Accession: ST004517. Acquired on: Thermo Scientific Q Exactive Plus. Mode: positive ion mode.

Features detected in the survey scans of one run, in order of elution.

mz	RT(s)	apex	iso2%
575.5568	667	1.4e6	-
568.1436	667	1.3e6	-
567.1514	667	1.3e6	-
578.3593	667	1.2e6	-
726.9537	667	1.2e6	-
582.3666	667	1.2e6	-
496.6110	667	1.1e6	-
570.3559	667	1.1e6	-
553.5311	667	1.0e6	-
560.3406	667	1.0e6	-
744.4116	667	9.9e5	-
708.6872	667	9.2e5	-
502.2860	667	9.1e5	-
530.3573	667	9.1e5	-
131.0852	667	8.8e5	-
145.1008	667	8.7e5	-
463.9363	667	8.5e5	-
724.4021	667	8.3e5	-
556.9358	667	8.3e5	-
568.9469	667	7.6e5	-
133.1009	667	7.2e5	-
560.1416	667	7.0e5	-
553.7312	667	7.0e5	-
555.1420	667	6.9e5	-
107.0855	667	6.8e5	-
871.4991	667	6.8e5	-
97.4238	667	6.6e5	-
450.3203	667	6.6e5	-
708.4368	667	6.6e5	-
128.0618	667	6.5e5	-
313.2158	667	6.4e5	-
159.1165	667	6.3e5	-
129.0696	667	6.2e5	-
408.3100	667	5.8e5	-
353.2471	667	5.8e5	-
548.1299	667	5.6e5	-
213.1634	667	5.3e5	-
245.1534	667	5.1e5	-
95.0855	667	5.1e5	-
547.9300	667	4.6e5	-
93.0699	667	4.5e5	-
593.9757	667	3.4e6	-
590.7710	667	3.3e6	-
594.5778	667	3.3e6	-
577.1495	667	2.3e6	-
590.9717	667	2.0e6	-
590.5702	667	2.0e6	-
452.3364	667	2.0e6	-
815.5652	667	1.9e6	-
580.3542	667	1.8e6	-
577.3503	667	1.8e6	-
580.9564	667	1.7e6	-
583.9605	667	1.6e6	90
587.5666	667	1.6e6	75
695.3998	667	1.6e6	-
576.9488	667	1.6e6	-
584.1613	667	1.5e6	-
738.2115	667	1.4e6	-
587.7674	667	1.3e6	-
584.3614	667	1.3e6	-
469.6112	667	1.2e6	-
454.3525	667	1.1e6	-
577.5521	667	1.1e6	-
578.9619	667	1.1e6	-
587.1652	667	1.1e6	-
581.1566	667	9.9e5	-
458.2606	667	9.2e5	-
118.0649	667	8.2e5	-
746.4150	667	7.6e5	-
658.3628	667	7.6e5	-
563.7461	667	7.3e5	-
566.9504	667	7.1e5	-
686.8873	667	6.9e5	-
591.3731	667	6.6e5	-
680.3760	667	5.7e5	-
558.0997	667	5.2e5	-
557.8485	667	5.2e5	-
452.5847	667	5.1e5	-
555.9437	667	5.1e5	-
290.2686	668	2.4e6	-
599.7774	668	2.3e6	-
579.3620	668	2.0e6	-
589.3601	668	2.0e6	-
783.4517	668	1.9e6	-
587.3659	668	1.8e6	-
586.1556	668	1.6e6	-
522.6370	668	1.6e6	-
511.2858	668	1.5e6	-
583.7601	668	1.3e6	81
579.1618	668	1.3e6	-
516.9616	668	1.3e6	-
591.1729	668	1.3e6	-
595.3145	668	9.0e5	-
572.3512	668	8.9e5	-
584.5621	668	8.9e5	-
596.5730	668	8.9e5	-
577.7518	668	8.7e5	-
565.7416	668	7.7e5	-
575.7563	668	7.5e5	-
766.4241	668	7.1e5	-
